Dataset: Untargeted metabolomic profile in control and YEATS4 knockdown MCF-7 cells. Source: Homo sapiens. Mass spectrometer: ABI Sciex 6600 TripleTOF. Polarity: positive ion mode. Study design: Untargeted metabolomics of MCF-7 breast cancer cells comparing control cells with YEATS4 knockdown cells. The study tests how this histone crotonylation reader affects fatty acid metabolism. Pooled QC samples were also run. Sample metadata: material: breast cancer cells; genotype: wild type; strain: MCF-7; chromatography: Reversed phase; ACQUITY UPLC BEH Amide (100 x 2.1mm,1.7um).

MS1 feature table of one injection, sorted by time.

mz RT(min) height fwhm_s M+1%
169.139 6.91 1.9e3 53 -
468.117 6.91 1.8e3 5 -
384.564 6.91 1.6e3 9 -
420.227 6.91 1.5e3 3 -
460.257 6.92 1.1e4 3 32
437.748 6.92 5.6e3 3 49
874.491 6.92 5.6e3 3 45
988.196 6.92 4.4e3 5 33
448.233 6.92 3.5e3 4 -
225.215 6.92 3.5e3 52 -
265.119 6.92 2.7e3 18 -
1010.180 6.92 2.5e3 4 -
694.113 6.92 2.1e3 5 -
178.076 6.92 1.4e3 15 -
497.075 6.93 2.9e3 5 -
268.113 6.93 2.3e3 10 -
363.213 6.93 1.6e3 4 -
129.070 6.93 1.3e3 38 -
458.098 6.93 1.3e3 8 -
649.105 6.94 1.1e4 4 19
671.088 6.94 4.2e3 5 -
194.039 6.94 3.6e3 3 -
195.011 6.94 3.3e3 13 -
227.074 6.94 3.3e3 7 -
558.082 6.94 2.8e3 3 -
363.005 6.94 2.6e3 4 -
342.082 6.94 2.5e3 3 -
619.095 6.94 2.2e3 3 -
875.187 6.94 2.2e3 3 -
196.080 6.94 1.9e3 14 -
180.094 6.95 1.0e4 3 -
97.031 6.95 9.1e3 6 -
114.069 6.95 6.3e3 4 -
132.080 6.95 6.1e3 5 -
290.031 6.95 3.5e3 3 -
519.149 6.95 2.5e3 3 -
821.470 6.95 2.4e3 3 -
821.809 6.95 1.7e3 3 -
407.789 6.95 1.4e3 3 -
82.055 6.95 1.4e3 10 -
511.118 6.97 7.2e3 3 -
274.103 6.97 7.2e3 3 18
315.071 6.97 6.6e3 4 11
378.087 6.97 5.8e3 4 -
264.048 6.97 4.9e3 3 -
292.115 6.97 4.6e3 4 -
637.163 6.97 3.3e3 3 -
314.097 6.97 2.8e3 3 -
983.026 6.97 2.3e3 3 99
593.113 6.97 1.7e3 3 -
502.269 6.97 1.6e3 5 -
498.762 6.97 1.5e3 6 -
612.209 6.97 1.5e3 6 -
631.197 6.98 1.3e4 3 -
589.067 6.98 1.2e4 3 -
567.085 6.98 1.1e4 3 -
158.050 6.98 1.0e4 3 -
287.099 6.98 1.0e4 3 -
420.179 6.98 9.9e3 3 16
729.077 6.98 9.3e3 3 24
310.100 6.98 9.1e3 6 -
269.087 6.98 6.8e3 2 -
535.246 6.98 4.3e3 3 -
809.046 6.98 3.8e3 3 -
913.116 6.98 2.8e3 3 -
241.090 6.98 2.3e3 3 -
546.223 6.98 2.3e3 4 -
746.102 6.98 2.0e3 3 -
857.719 6.98 1.7e3 3 -
274.983 6.98 1.6e3 3 -
235.102 6.98 1.6e3 3 -
1055.216 6.98 1.5e3 3 -
891.139 6.98 1.4e3 3 -
605.039 6.99 3.4e3 3 -
292.994 6.99 2.1e3 3 -
509.194 6.99 1.6e3 6 -
611.051 6.99 1.3e3 5 -
606.286 6.99 1.3e3 9 46
303.598 7.00 4.2e3 3 -
459.190 7.00 4.1e3 3 -
471.200 7.00 3.1e3 4 -
507.297 7.00 3.0e3 6 60
363.095 7.00 2.9e3 7 -
961.523 7.00 2.9e3 4 60
244.144 7.00 2.6e3 3 -
855.456 7.00 1.7e3 5 73
571.157 7.00 1.4e3 8 -
635.332 7.00 1.4e3 4 -
590.144 7.01 1.2e4 6 19
570.160 7.01 6.8e3 7 23
186.082 7.01 5.5e3 8 15
515.220 7.01 2.5e3 3 -
144.070 7.02 3.4e3 6 -
342.179 7.02 3.2e3 5 -
606.117 7.02 2.5e3 9 34
339.110 7.04 6.0e3 4 -
508.191 7.04 5.6e3 7 -
238.047 7.04 3.7e3 4 -
661.864 7.04 2.8e3 3 43
661.613 7.04 2.3e3 3 124
881.818 7.04 2.2e3 4 160
416.231 7.05 4.9e3 4 24
589.306 7.05 4.8e3 3 -
291.095 7.05 3.6e3 3 -
313.076 7.05 3.6e3 3 -
562.223 7.05 1.3e3 3 -
275.182 7.06 6.1e3 5 -
564.324 7.06 5.7e3 4 60
361.092 7.06 4.0e3 9 23
1127.644 7.06 3.4e3 3 67
575.317 7.06 2.0e3 3 -
290.156 7.06 2.0e3 3 -
137.050 7.06 1.9e3 5 -
377.067 7.06 1.8e3 7 -
928.570 7.06 1.4e3 12 -
277.150 7.07 1.3e4 4 13
330.086 7.07 1.1e4 9 -
343.247 7.07 9.0e3 10 19
264.112 7.07 4.8e3 6 -
818.417 7.07 4.3e3 5 88
757.119 7.07 4.3e3 4 25
83.062 7.07 3.5e3 31 -
647.387 7.07 2.8e3 5 37
401.229 7.07 2.3e3 7 -
358.136 7.07 2.1e3 10 -
95.063 7.07 1.7e3 25 -
98.978 7.09 5.3e3 8 -
93.047 7.09 2.4e3 12 -
387.215 7.09 2.2e3 6 -
366.111 7.09 2.1e3 4 -
1187.615 7.09 2.0e3 4 45
1198.112 7.09 1.6e3 3 152
1103.897 7.09 1.6e3 3 -
599.815 7.09 1.5e3 8 85
265.122 7.09 1.5e3 7 -
289.173 7.09 1.5e3 6 -
450.248 7.09 1.3e3 4 -
545.326 7.09 1.3e3 6 -
1005.512 7.10 2.2e3 3 170
328.070 7.10 1.9e3 5 -
1103.645 7.10 1.8e3 3 -
244.174 7.10 1.5e3 9 -
134.031 7.11 9.6e3 15 -
586.262 7.11 7.0e3 3 -
324.058 7.11 5.2e3 5 -
378.072 7.11 3.6e3 4 -
400.245 7.11 3.1e3 7 -
168.071 7.11 2.9e3 7 -
420.179 7.11 2.7e3 3 -
88.024 7.11 1.9e3 13 -
280.106 7.11 1.6e3 34 -
266.053 7.11 1.6e3 7 -
929.071 7.11 1.4e3 15 56
331.089 7.11 1.3e3 5 -
245.067 7.13 1.1e4 8 10
302.076 7.13 7.9e3 8 12
175.125 7.13 6.0e3 11 -
1189.702 7.13 3.8e3 4 129
793.469 7.13 3.7e3 4 129
800.794 7.13 2.7e3 3 -
374.229 7.13 2.6e3 7 -
611.808 7.13 1.6e3 3 -
359.207 7.13 1.5e3 14 -
461.216 7.13 1.4e3 3 -
692.357 7.14 2.8e3 3 77
604.329 7.14 2.0e3 4 -
651.396 7.14 2.0e3 5 75
661.144 7.14 1.4e3 11 -
435.135 7.14 1.3e3 4 -
527.179 7.15 4.3e3 7 23
708.136 7.15 1.9e3 3 -
475.228 7.15 1.5e3 3 -
315.185 7.15 1.4e3 8 43
272.182 7.17 6.0e3 12 -
560.301 7.17 4.9e3 7 28
522.224 7.17 2.9e3 7 -
727.355 7.17 2.1e3 3 -
279.005 7.17 2.1e3 7 -
160.048 7.17 1.8e3 24 -
822.394 7.17 1.6e3 3 -
443.309 7.17 1.5e3 3 -
349.198 7.17 1.4e3 3 -
373.223 7.17 1.4e3 10 -
448.234 7.17 1.3e3 5 -
246.190 7.18 4.5e3 8 -
554.270 7.18 2.4e3 3 -
280.654 7.18 2.2e3 6 -
290.157 7.18 2.0e3 6 -
319.174 7.18 1.6e3 5 -
248.044 7.19 9.8e3 16 9
1131.350 7.19 8.1e3 5 9
1131.208 7.19 7.9e3 5 15
517.140 7.19 7.2e3 8 17
1134.348 7.19 6.8e3 6 12
1134.489 7.19 6.5e3 6 -
1131.493 7.19 6.0e3 6 -
1133.781 7.19 5.8e3 6 76
1134.207 7.19 5.6e3 6 26
1133.636 7.19 5.3e3 6 101
1134.069 7.19 5.3e3 6 43
1133.922 7.19 5.2e3 7 61
1131.636 7.19 5.1e3 6 -
1133.494 7.19 4.4e3 5 -
225.024 7.19 4.4e3 5 -
1131.777 7.19 4.0e3 6 -
331.180 7.19 4.0e3 5 31
990.056 7.19 3.9e3 6 -
992.184 7.19 3.9e3 5 84
989.931 7.19 3.7e3 5 68
990.180 7.19 3.6e3 5 -
992.057 7.19 3.3e3 5 90
180.093 7.19 3.3e3 7 -
1130.916 7.19 2.9e3 4 94
185.048 7.19 2.7e3 4 -
1137.633 7.19 2.5e3 6 -
259.123 7.19 2.3e3 19 -
989.804 7.19 2.2e3 6 114
1151.098 7.19 2.1e3 4 116
298.997 7.19 2.1e3 7 -
1136.915 7.19 2.0e3 5 104
1137.342 7.19 1.8e3 7 -
1137.062 7.19 1.7e3 6 80
473.168 7.19 1.7e3 3 -
305.013 7.19 1.6e3 8 -
1136.769 7.19 1.6e3 6 -
1136.629 7.19 1.6e3 6 -
661.353 7.19 1.6e3 7 33
881.938 7.19 1.5e3 5 -
990.554 7.19 1.4e3 5 -
577.111 7.19 1.3e3 15 -
340.024 7.19 1.3e3 3 -
72.083 7.21 9.7e3 18 6
98.987 7.21 9.2e3 5 -
1131.062 7.21 6.3e3 5 28
992.311 7.21 4.0e3 5 79
116.014 7.21 3.8e3 6 -
543.070 7.21 2.8e3 4 -
991.931 7.21 2.7e3 6 117
1137.486 7.21 2.6e3 6 -
339.120 7.21 2.2e3 11 -
163.065 7.21 2.0e3 6 -
1137.198 7.21 1.7e3 6 55
882.053 7.21 1.6e3 4 -
880.274 7.21 1.6e3 5 -
417.177 7.21 1.5e3 7 -
407.244 7.21 1.4e3 10 -
880.158 7.21 1.4e3 5 -
880.050 7.21 1.3e3 4 106
882.158 7.21 1.3e3 4 97
1038.576 7.21 1.3e3 7 -
954.844 7.21 1.3e3 3 -
374.171 7.22 8.1e3 3 -
360.155 7.22 3.6e3 4 25
584.111 7.22 3.4e3 5 -
493.129 7.22 3.2e3 7 23
384.040 7.22 2.4e3 7 -
595.989 7.22 2.0e3 3 109
920.845 7.22 1.9e3 7 -
145.053 7.22 1.9e3 7 -
465.248 7.22 1.4e3 5 -
1035.703 7.22 1.3e3 6 -
1035.949 7.22 1.3e3 7 -
606.093 7.22 1.3e3 6 -
884.807 7.22 1.3e3 4 -
884.951 7.22 1.3e3 4 -
148.065 7.23 1.0e4 3 -
263.097 7.23 8.8e3 4 -
328.088 7.23 8.0e3 3 -
276.166 7.23 7.8e3 4 -
567.338 7.23 4.5e3 5 29
669.825 7.23 4.2e3 4 72
679.155 7.23 3.4e3 5 25
344.062 7.23 2.1e3 3 -
920.954 7.23 2.1e3 7 -
920.734 7.23 1.9e3 8 85
921.179 7.23 1.5e3 7 -
1035.824 7.23 1.5e3 8 -
346.056 7.25 6.9e3 7 -
424.234 7.25 3.9e3 5 45
847.463 7.25 3.5e3 5 42
904.392 7.25 3.1e3 4 44
926.372 7.25 1.8e3 4 -
451.256 7.25 1.5e3 3 -
504.199 7.25 1.4e3 5 -
249.081 7.26 3.8e3 4 -
362.076 7.28 2.7e3 3 -
128.074 7.28 1.8e3 41 -
211.046 7.28 1.7e3 3 -
526.148 7.28 1.5e3 5 -
355.249 7.28 1.3e3 12 -
677.914 7.29 7.8e3 4 73
474.761 7.29 6.8e3 5 48
948.517 7.29 3.8e3 4 45
737.425 7.29 3.3e3 4 91
391.209 7.29 3.1e3 3 -
318.190 7.29 2.2e3 7 -
594.297 7.29 2.1e3 3 -
225.079 7.29 1.9e3 11 -
687.144 7.29 1.6e3 6 -
1057.917 7.30 8.1e3 4 134
1065.245 7.30 5.6e3 4 151
360.155 7.30 4.1e3 3 24
1063.593 7.30 3.5e3 4 157
462.200 7.30 2.1e3 3 -
727.155 7.30 2.0e3 6 28
1072.907 7.30 1.7e3 4 -
1073.238 7.30 1.5e3 3 -
402.033 7.30 1.3e3 7 -
646.102 7.30 1.3e3 6 -
583.173 7.32 1.2e4 4 24
386.063 7.32 6.7e3 8 13
98.978 7.32 5.0e3 12 -
442.060 7.32 2.2e3 9 22
219.013 7.32 2.2e3 8 -
605.155 7.32 2.1e3 4 -
553.161 7.32 1.9e3 4 -
390.214 7.32 1.4e3 5 -
547.271 7.33 5.4e3 4 -
273.047 7.33 2.2e3 7 -
418.222 7.33 1.8e3 5 -
653.181 7.34 3.9e3 5 25
576.321 7.34 1.6e3 5 28
735.938 7.36 2.1e3 12 83
336.061 7.36 1.4e3 3 -
264.116 7.37 1.3e3 8 -
250.102 7.39 3.0e3 11 -
419.206 7.39 1.5e3 3 -
246.116 7.39 1.3e3 6 -
497.136 7.40 3.9e3 5 37
471.311 7.40 3.5e3 8 23
747.285 7.40 2.2e3 3 -
298.108 7.40 2.1e3 16 -
993.267 7.40 1.9e3 3 -
1133.158 7.40 1.3e3 3 131
236.159 7.41 9.9e3 8 25
250.997 7.41 4.5e3 33 -
619.331 7.41 4.1e3 3 32
372.239 7.41 2.5e3 11 23
433.222 7.41 2.0e3 4 -
755.774 7.41 1.9e3 4 116
294.171 7.41 1.3e3 10 -
606.111 7.43 6.8e3 3 17
444.050 7.43 5.4e3 4 -
306.087 7.43 3.8e3 15 -
362.100 7.43 2.8e3 10 21
749.315 7.43 2.6e3 3 -
389.119 7.43 2.4e3 9 -
571.213 7.43 2.3e3 3 -
718.081 7.43 1.9e3 3 81
771.296 7.43 1.8e3 4 35
1004.529 7.43 1.4e3 3 129
762.311 7.44 7.2e3 3 32
142.030 7.44 3.9e3 13 -
470.162 7.44 2.8e3 20 -
784.290 7.44 2.5e3 3 36
857.211 7.44 2.3e3 5 67
856.962 7.44 1.5e3 3 124
733.879 7.46 2.7e3 3 39
854.921 7.46 1.7e3 4 89
116.074 7.46 1.6e3 15 -
594.142 7.48 1.3e4 4 29
614.153 7.48 8.9e3 5 20
634.135 7.48 8.2e3 4 30
235.643 7.48 6.1e3 6 -
470.280 7.48 2.8e3 5 -
127.042 7.48 2.0e3 5 -
920.388 7.48 2.0e3 3 -
572.130 7.48 1.3e3 4 -
243.035 7.49 2.9e3 4 -
1082.396 7.49 1.9e3 3 -
1082.597 7.49 1.8e3 4 -
310.213 7.49 1.6e3 33 -
340.041 7.51 4.4e3 7 -
591.128 7.51 2.1e3 3 -
225.024 7.51 1.9e3 5 -
261.046 7.52 9.6e3 5 -
353.138 7.52 3.4e3 3 -
222.037 7.52 2.5e3 3 -
795.230 7.52 1.7e3 4 -
332.085 7.52 1.5e3 10 -
304.111 7.52 1.4e3 5 -
286.097 7.53 5.4e3 5 24
207.065 7.53 1.8e3 3 -
803.151 7.54 1.9e3 5 -
722.094 7.55 1.1e4 4 -
619.017 7.55 8.3e3 3 -
264.062 7.55 7.7e3 4 19
1178.155 7.55 7.0e3 3 40
1183.106 7.55 5.3e3 3 55
826.074 7.55 4.7e3 2 -
729.076 7.55 3.3e3 2 -
716.994 7.55 3.0e3 4 -
802.091 7.55 2.4e3 5 -
536.193 7.55 2.2e3 5 -
625.030 7.55 2.1e3 6 -
1161.126 7.55 1.9e3 3 -
744.074 7.55 1.6e3 4 -
602.362 7.55 1.4e3 6 -
786.125 7.56 5.0e3 4 29
947.216 7.56 2.9e3 5 55
